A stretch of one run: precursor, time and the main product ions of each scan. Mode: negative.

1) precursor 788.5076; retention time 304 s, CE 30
intense (> 30 %): 171.1026,281.2479,291.1979,309.2088
moderate (5–30 %): 121.8375,134.9184,140.0120,311.9356,531.8775

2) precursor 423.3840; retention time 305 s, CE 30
intense (> 30 %): 423.3849
faint (≤ 5 %): 62.9575,246.0535

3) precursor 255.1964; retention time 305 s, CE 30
intense (> 30 %): 255.2328
faint (≤ 5 %): 255.1615,255.2001

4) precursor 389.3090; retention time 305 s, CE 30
intense (> 30 %): 59.0138
moderate (5–30 %): 82.2449,87.0089,181.6857
faint (≤ 5 %): 101.6973,138.6321,252.4214

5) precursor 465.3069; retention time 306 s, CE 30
intense (> 30 %): 59.0139,61.9883,405.2924
moderate (5–30 %): 374.6914

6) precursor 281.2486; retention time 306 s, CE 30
intense (> 30 %): 281.2486
faint (≤ 5 %): 281.1695,281.1840,281.3305

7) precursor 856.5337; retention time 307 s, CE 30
intense (> 30 %): 143.9645,241.2174,279.2340,281.2519,295.2280,309.1664,431.2639,782.5312

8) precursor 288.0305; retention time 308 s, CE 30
intense (> 30 %): 59.0138
moderate (5–30 %): 185.9643,203.9727,227.9734,228.9815
faint (≤ 5 %): 97.0114

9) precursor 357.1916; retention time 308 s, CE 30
intense (> 30 %): 59.0138,87.0086,143.0711,357.1884

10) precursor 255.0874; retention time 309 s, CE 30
intense (> 30 %): 255.2328
faint (≤ 5 %): 255.1616,255.1998

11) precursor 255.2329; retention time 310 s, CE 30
intense (> 30 %): 255.2328
faint (≤ 5 %): 255.1615,255.1996,255.2872,255.3033

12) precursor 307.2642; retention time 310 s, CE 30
intense (> 30 %): 307.2643
faint (≤ 5 %): 95.8983,246.7883,288.3542

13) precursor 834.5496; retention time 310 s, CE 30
intense (> 30 %): 241.2171,293.2123
moderate (5–30 %): 125.1095,223.1354,242.2193,281.2507,307.2261,319.0634,453.0913,672.4310

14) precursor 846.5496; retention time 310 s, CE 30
intense (> 30 %): 262.1082,267.2334,269.2491,279.1965,665.7080

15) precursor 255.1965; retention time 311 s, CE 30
intense (> 30 %): 255.2328
faint (≤ 5 %): 255.1612,255.1995

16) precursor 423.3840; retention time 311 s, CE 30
intense (> 30 %): 423.3854
moderate (5–30 %): 61.9886
faint (≤ 5 %): 55.9255,99.0228,138.8976,205.9260

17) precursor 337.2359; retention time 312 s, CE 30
intense (> 30 %): 255.2326
moderate (5–30 %): 59.0137,83.9074,101.0793,263.3228,337.2377

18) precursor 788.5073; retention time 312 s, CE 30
intense (> 30 %): 162.1741,281.2492,291.1976,605.8799,788.5154
moderate (5–30 %): 132.8819,192.7961

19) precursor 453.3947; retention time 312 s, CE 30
intense (> 30 %): 453.4002
moderate (5–30 %): 59.0139,61.9884,185.2020,330.2303,358.1805,372.1173

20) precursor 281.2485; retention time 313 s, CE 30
intense (> 30 %): 281.2486
faint (≤ 5 %): 281.1685,281.3305

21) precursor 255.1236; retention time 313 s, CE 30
intense (> 30 %): 255.2328
faint (≤ 5 %): 255.1231,255.1623,255.1999

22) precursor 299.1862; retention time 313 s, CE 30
intense (> 30 %): 59.0139,87.0090,184.2385,217.0042,281.2109,299.1898
moderate (5–30 %): 178.9452,190.9763

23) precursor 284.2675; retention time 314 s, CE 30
intense (> 30 %): 284.2678
moderate (5–30 %): 59.0139

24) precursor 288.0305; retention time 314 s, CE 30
intense (> 30 %): 59.0138
moderate (5–30 %): 203.9725,227.9725
faint (≤ 5 %): 82.0347,185.9627,228.9792

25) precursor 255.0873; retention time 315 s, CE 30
intense (> 30 %): 255.2328
moderate (5–30 %): 255.1993
faint (≤ 5 %): 255.1246,255.1626

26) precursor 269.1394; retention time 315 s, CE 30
intense (> 30 %): 247.7409

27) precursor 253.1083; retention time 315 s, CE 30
intense (> 30 %): 209.1545
moderate (5–30 %): 50.2745,56.0563,61.7506,63.3989

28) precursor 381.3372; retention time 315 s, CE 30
intense (> 30 %): 381.3403
moderate (5–30 %): 77.0118,120.9456,217.0037

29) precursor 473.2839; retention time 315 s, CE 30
intense (> 30 %): 473.2822
moderate (5–30 %): 59.0139,75.8953,87.0086,113.0613,285.9471

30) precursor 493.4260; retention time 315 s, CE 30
intense (> 30 %): 59.0138,493.4243
moderate (5–30 %): 58.4201,75.7503,87.5745,113.0608

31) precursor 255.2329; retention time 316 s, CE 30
intense (> 30 %): 255.2328
moderate (5–30 %): 255.1992
faint (≤ 5 %): 255.1234,255.1613,255.2872,255.3031

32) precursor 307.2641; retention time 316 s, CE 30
intense (> 30 %): 307.2643
faint (≤ 5 %): 85.9868,179.0182

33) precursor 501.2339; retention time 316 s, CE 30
intense (> 30 %): 59.0139,113.0606,446.9363,501.2345
moderate (5–30 %): 65.8883,81.9679,152.8054

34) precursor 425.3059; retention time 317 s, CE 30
intense (> 30 %): 52.8997,59.0137,372.0651

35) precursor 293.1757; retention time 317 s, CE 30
intense (> 30 %): 76.8176,79.5354,125.9222,169.3271,193.1607,293.1779

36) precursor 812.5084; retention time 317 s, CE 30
intense (> 30 %): 86.9173,122.1535,145.0527,196.0386,261.2142,281.2479,283.2663,349.9592,812.5088

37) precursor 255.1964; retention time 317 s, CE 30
intense (> 30 %): 255.2327
moderate (5–30 %): 255.1992
faint (≤ 5 %): 255.1623

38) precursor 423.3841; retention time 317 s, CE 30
intense (> 30 %): 423.3856
moderate (5–30 %): 61.9602,61.9883,121.0297

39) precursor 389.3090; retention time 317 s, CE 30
intense (> 30 %): 59.0138
moderate (5–30 %): 87.0089,250.2060,276.1363

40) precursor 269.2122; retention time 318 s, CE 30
intense (> 30 %): 269.2485
faint (≤ 5 %): 269.1722,269.2207,269.3240

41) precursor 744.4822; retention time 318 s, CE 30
intense (> 30 %): 255.2343,291.1977,296.7816,444.9493,450.3613,608.5325,724.3310,744.4876

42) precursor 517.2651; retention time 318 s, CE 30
intense (> 30 %): 59.0138,112.9862,225.9849,312.9952,321.6597,429.2950

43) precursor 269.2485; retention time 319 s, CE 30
intense (> 30 %): 269.2487
faint (≤ 5 %): 269.1727,269.2210,269.3093,269.3251

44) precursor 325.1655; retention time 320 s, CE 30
intense (> 30 %): 57.9027,281.2109

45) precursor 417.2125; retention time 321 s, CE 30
intense (> 30 %): 59.0139

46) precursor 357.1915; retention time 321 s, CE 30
intense (> 30 %): 59.0141,87.0089,143.0713,333.2038,357.1895

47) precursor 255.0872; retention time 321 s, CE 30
intense (> 30 %): 173.0460

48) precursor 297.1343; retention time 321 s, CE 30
intense (> 30 %): 131.8522

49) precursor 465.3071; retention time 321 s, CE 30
intense (> 30 %): 59.0139,61.9883,405.2848
moderate (5–30 %): 53.7622,85.1820,110.2066,186.3256

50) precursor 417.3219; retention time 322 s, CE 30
intense (> 30 %): 59.0139

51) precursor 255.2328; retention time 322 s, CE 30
intense (> 30 %): 255.2328
faint (≤ 5 %): 87.0084

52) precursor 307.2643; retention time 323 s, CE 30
intense (> 30 %): 307.2634
moderate (5–30 %): 57.0347,117.9388,302.8890

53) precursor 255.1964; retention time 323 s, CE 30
intense (> 30 %): 255.2327
moderate (5–30 %): 255.1987
faint (≤ 5 %): 255.1239,255.1608,255.2587

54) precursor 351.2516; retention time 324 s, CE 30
intense (> 30 %): 65.5617,70.1227,83.4780,269.2499

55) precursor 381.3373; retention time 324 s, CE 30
intense (> 30 %): 217.0034,381.3401
moderate (5–30 %): 71.4425,71.7292,151.7008,342.4233

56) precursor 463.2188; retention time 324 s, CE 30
intense (> 30 %): 59.0140,113.0607,283.2641,330.1998
moderate (5–30 %): 53.0046,60.9700,208.7934

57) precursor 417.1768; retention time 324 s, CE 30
intense (> 30 %): 59.0139

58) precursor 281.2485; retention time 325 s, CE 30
intense (> 30 %): 281.2487
faint (≤ 5 %): 281.1407,281.1825,281.3132,281.3301

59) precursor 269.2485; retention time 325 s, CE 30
intense (> 30 %): 269.2477
faint (≤ 5 %): 72.9929

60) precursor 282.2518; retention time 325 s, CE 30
intense (> 30 %): 282.2520
moderate (5–30 %): 63.0423,66.0536,175.0750,201.0261

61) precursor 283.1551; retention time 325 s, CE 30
intense (> 30 %): 283.2644
faint (≤ 5 %): 283.1977

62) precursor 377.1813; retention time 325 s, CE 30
intense (> 30 %): 53.7304,59.0137,131.6839,138.2607,143.4230,154.3201,224.6147,359.9517

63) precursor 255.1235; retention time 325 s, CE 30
intense (> 30 %): 87.0086

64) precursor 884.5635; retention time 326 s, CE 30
intense (> 30 %): 267.2334,317.2122
moderate (5–30 %): 261.1872,268.2379,492.3120,776.8218

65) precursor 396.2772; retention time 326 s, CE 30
intense (> 30 %): 50.5935,54.6625,61.9885,83.4571,163.0794,244.7298,321.5212

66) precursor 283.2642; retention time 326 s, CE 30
intense (> 30 %): 283.2643
faint (≤ 5 %): 283.1978,283.3296,283.3465

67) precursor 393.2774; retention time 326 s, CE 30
intense (> 30 %): 93.0996,121.0298,121.6834,170.6165

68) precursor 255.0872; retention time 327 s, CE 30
intense (> 30 %): 255.2329
moderate (5–30 %): 255.1990
faint (≤ 5 %): 255.1626,255.3022

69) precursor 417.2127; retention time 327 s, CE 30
intense (> 30 %): 59.0139

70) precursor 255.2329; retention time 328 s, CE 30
intense (> 30 %): 255.2327
faint (≤ 5 %): 173.0446

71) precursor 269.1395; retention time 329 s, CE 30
intense (> 30 %): 225.1521

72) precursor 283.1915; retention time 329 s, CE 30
intense (> 30 %): 283.2643
faint (≤ 5 %): 283.1989,283.3297,283.3466

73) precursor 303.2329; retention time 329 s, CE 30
intense (> 30 %): 59.0138,87.0089,303.2309
moderate (5–30 %): 56.9913,148.0512

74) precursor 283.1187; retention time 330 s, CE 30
intense (> 30 %): 283.2643
faint (≤ 5 %): 282.2510,283.1841,283.1988,283.3294,283.3464

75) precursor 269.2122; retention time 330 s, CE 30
intense (> 30 %): 269.2484
faint (≤ 5 %): 269.1750,269.2191

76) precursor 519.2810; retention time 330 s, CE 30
intense (> 30 %): 59.0139,87.0086,109.0252,205.0282,225.0201,274.8621

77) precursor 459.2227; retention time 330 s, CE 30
intense (> 30 %): 59.0139,459.2284
moderate (5–30 %): 113.0605

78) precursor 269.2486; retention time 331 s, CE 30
intense (> 30 %): 269.2487
faint (≤ 5 %): 269.1722,269.2186,269.3247

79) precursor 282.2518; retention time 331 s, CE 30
intense (> 30 %): 282.2522
moderate (5–30 %): 282.2136

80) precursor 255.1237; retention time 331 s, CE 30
intense (> 30 %): 87.0087,255.1245

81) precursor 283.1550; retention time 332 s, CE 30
intense (> 30 %): 283.2643
faint (≤ 5 %): 283.1841,283.1988,283.3470

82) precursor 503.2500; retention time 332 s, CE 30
intense (> 30 %): 59.0140,63.9520,69.0605,73.0291,97.0662,294.7330,298.7487

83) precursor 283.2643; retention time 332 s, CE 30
intense (> 30 %): 283.2643
faint (≤ 5 %): 283.1978,283.3293,283.3465

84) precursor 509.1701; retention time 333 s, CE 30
intense (> 30 %): 425.0785,493.1449
moderate (5–30 %): 61.9883,252.1851,412.6997,418.2376,449.1869,509.1704

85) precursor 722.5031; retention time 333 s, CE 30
intense (> 30 %): 722.5062
moderate (5–30 %): 96.0788,111.0191,621.0768

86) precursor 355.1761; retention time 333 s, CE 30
intense (> 30 %): 59.0138,167.1682,273.1403

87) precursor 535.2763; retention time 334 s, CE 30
intense (> 30 %): 59.0139,60.0467,95.0501,99.0454,148.1917,173.0431

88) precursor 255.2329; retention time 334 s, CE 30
intense (> 30 %): 255.2327
faint (≤ 5 %): 87.0087

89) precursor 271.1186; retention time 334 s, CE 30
intense (> 30 %): 59.0137,87.0087,97.0661,183.1026,271.1203
moderate (5–30 %): 227.1296,250.9342

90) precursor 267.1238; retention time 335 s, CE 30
intense (> 30 %): 69.8879,103.0833,137.0231,139.8232

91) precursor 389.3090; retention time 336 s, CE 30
intense (> 30 %): 59.0138
moderate (5–30 %): 97.0661,124.9002,237.7974

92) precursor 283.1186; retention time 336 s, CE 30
intense (> 30 %): 283.2643
faint (≤ 5 %): 282.2513,283.1990,283.3297,283.3469

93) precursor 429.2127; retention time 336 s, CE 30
intense (> 30 %): 59.0138,103.3874,143.0740,360.5487
moderate (5–30 %): 221.9631

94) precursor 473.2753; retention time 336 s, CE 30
intense (> 30 %): 59.0139,87.0093
moderate (5–30 %): 103.1333,258.9168,323.2609

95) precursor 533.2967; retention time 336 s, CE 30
intense (> 30 %): 59.0138,93.9858,97.0658

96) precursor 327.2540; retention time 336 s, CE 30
intense (> 30 %): 59.0139,327.2569
moderate (5–30 %): 71.0257,87.0091,99.0454,100.8642,319.7496

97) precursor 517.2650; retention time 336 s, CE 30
intense (> 30 %): 59.0139,147.0425,256.0109,494.9920

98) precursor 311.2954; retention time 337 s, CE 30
intense (> 30 %): 311.2980
moderate (5–30 %): 91.0608,112.8835,269.0112

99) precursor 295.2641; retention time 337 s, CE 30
intense (> 30 %): 295.2642
faint (≤ 5 %): 213.1503

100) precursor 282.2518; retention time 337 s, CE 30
intense (> 30 %): 282.2522
moderate (5–30 %): 58.0581,69.9182,111.0625,180.8505

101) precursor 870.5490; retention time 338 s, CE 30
intense (> 30 %): 118.9771,203.3743,295.2646,297.3538

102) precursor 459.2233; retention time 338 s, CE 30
intense (> 30 %): 59.0140,283.2654,459.2279
moderate (5–30 %): 101.0591,113.0623,121.1193

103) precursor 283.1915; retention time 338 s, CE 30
intense (> 30 %): 283.2643
faint (≤ 5 %): 283.1982,283.3298,283.3463

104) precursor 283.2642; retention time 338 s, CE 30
intense (> 30 %): 283.2643
faint (≤ 5 %): 283.1988,283.3466

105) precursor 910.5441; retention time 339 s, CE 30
intense (> 30 %): 910.5442
faint (≤ 5 %): 113.0250,267.2330,379.9123,498.2642,583.2860,642.2992

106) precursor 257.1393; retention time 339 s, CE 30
intense (> 30 %): 87.0088,153.0923,257.1409
moderate (5–30 %): 59.0139

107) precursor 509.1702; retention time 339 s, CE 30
intense (> 30 %): 425.0791,493.1395
moderate (5–30 %): 104.9081,293.0705,494.1413,509.1706

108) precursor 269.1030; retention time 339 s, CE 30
intense (> 30 %): 51.0113,59.0142,72.9931,150.0901,170.1960,188.2038,225.1502

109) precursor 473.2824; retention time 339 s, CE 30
intense (> 30 %): 59.0139,473.2814
moderate (5–30 %): 52.0097,87.0092,289.2107

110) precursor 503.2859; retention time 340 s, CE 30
intense (> 30 %): 59.0139,87.0087,133.8732,150.0100,372.2051

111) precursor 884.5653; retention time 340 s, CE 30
intense (> 30 %): 267.2334,269.2499,317.2132
moderate (5–30 %): 171.1037,511.1219,623.4120,692.0957

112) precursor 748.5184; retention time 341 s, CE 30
intense (> 30 %): 748.5186
faint (≤ 5 %): 336.1173,692.2595

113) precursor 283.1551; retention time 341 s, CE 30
intense (> 30 %): 283.2644
faint (≤ 5 %): 283.1838,283.1990,283.3469

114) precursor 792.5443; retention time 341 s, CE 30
intense (> 30 %): 792.5400
moderate (5–30 %): 629.5012,786.0092

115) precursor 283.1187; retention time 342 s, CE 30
intense (> 30 %): 283.2644
faint (≤ 5 %): 283.3296,283.3466

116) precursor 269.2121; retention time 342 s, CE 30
intense (> 30 %): 269.2126
moderate (5–30 %): 72.9930

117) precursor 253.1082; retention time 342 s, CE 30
intense (> 30 %): 209.1550
moderate (5–30 %): 54.0667,68.0973,126.9329

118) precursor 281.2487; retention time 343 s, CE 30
intense (> 30 %): 281.2487
faint (≤ 5 %): 237.1863

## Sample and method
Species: Caenorhabditis elegans
Acquired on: Thermo Orbitrap ID-X Tribrid
Preparation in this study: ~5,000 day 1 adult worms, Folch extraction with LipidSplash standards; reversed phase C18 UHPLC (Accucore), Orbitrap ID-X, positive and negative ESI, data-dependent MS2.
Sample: genotype: osm-8(dr170) ptr-23(dr180) double mutant; method: negative mode lipidomics, C18; medium: NGM plates with OP50, 51 mM NaCl; time: day 1 adult; material: whole worms (day 1 adults)
Study: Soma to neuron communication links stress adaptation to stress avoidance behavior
